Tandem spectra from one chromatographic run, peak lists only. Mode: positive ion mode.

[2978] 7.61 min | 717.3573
# m/z	Relative intensity
184.0734	100
187.1471	27
191.1069	21
295.1409	31
317.2347	19
332.1966	88
333.1742	22
333.2082	22
462.2767	22
509.2074	24
533.4365	21
577.4501	31
657.4287	19
657.4701	19
660.3651	20
684.5010	25
699.5256	42
703.5708	25

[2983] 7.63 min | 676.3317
# m/z	Relative intensity
135.0809	38
251.1460	5
255.1024	13
267.1760	6
295.1345	39
296.1378	10
311.1657	42
312.1685	11
345.1864	7
389.1773	18
390.1801	4
509.1994	57
510.2018	23
511.2053	6
565.2620	100
566.2656	46
567.2686	10
676.3321	20

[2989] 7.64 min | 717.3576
# m/z	Relative intensity
84.0787	29
135.0835	23
184.0745	100
263.1490	27
293.2165	32
296.1414	26
329.2909	23
331.1980	27
332.1937	63
411.2740	39
411.3836	26
575.4741	31
577.4515	78
578.4604	33
701.5566	23
702.5598	29
703.5158	42
717.3681	25

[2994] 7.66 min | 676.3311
# m/z	Relative intensity
135.0806	38
251.1441	6
255.1028	12
267.1759	7
295.1344	38
296.1382	11
311.1660	44
312.1698	9
345.1865	5
389.1774	18
390.1813	6
509.1989	62
510.2021	19
511.2044	5
565.2616	100
566.2662	42
567.2686	11
676.3308	17

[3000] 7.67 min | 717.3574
# m/z	Relative intensity
93.0713	33
159.1165	31
165.1274	37
177.0544	33
184.0729	100
185.0730	36
193.1262	32
331.1977	42
332.1929	73
333.2064	90
390.3001	32
411.2923	44
462.2662	40
565.2689	34
577.4519	83
597.3016	36
601.2182	51
701.5480	34

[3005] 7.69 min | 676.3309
# m/z	Relative intensity
135.0807	40
184.0734	5
251.1442	8
255.1030	14
267.1756	8
295.1354	42
296.1381	9
311.1652	39
312.1682	12
345.1894	6
389.1767	19
509.1983	56
510.2038	21
511.2061	5
565.2615	100
566.2652	41
567.2705	12
676.3302	19

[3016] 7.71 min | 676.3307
# m/z	Relative intensity
107.0500	5
135.0808	30
184.0751	8
255.1033	10
267.1748	7
295.1346	29
296.1365	6
311.1654	39
312.1687	10
345.1884	5
389.1777	17
390.1822	6
509.1982	45
510.2015	19
565.2618	100
566.2658	40
567.2714	7
676.3295	19

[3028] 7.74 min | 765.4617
# m/z	Relative intensity
145.0282	3
177.0551	45
178.0589	3
184.0734	3
311.0942	5
589.4191	2
765.4617	100

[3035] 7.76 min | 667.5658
# m/z	Relative intensity
136.9210	31
144.0670	88
163.0741	31
163.1470	28
180.9999	32
184.0728	52
186.0778	28
215.1462	52
241.0584	59
241.1960	35
350.2703	35
398.2963	30
425.3596	28
505.2678	92
506.2756	100
599.4326	31
653.5059	67
667.5647	29

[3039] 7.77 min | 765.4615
# m/z	Relative intensity
145.0300	4
177.0552	36
178.0585	8
184.0734	5
311.0915	3
377.2048	3
589.4130	2
709.5715	2
765.4629	100

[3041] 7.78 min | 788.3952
# m/z	Relative intensity
145.0273	6
155.0100	6
177.0553	33
184.0738	100
185.0788	5
211.0377	15
234.9760	8
291.0041	16
404.2161	6
404.2514	6
489.2084	5
503.2177	7
730.3493	10
731.3432	10
772.5514	17
773.5531	16
774.5534	7
788.3956	61

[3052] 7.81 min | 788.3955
# m/z	Relative intensity
175.1531	6
177.0549	72
184.0737	92
211.0381	24
213.1265	6
234.9781	19
279.2343	7
291.0032	18
320.1935	6
404.2104	13
503.2182	17
730.3399	22
731.3479	8
771.4630	6
772.5528	16
773.5388	9
773.5726	8
788.3925	100

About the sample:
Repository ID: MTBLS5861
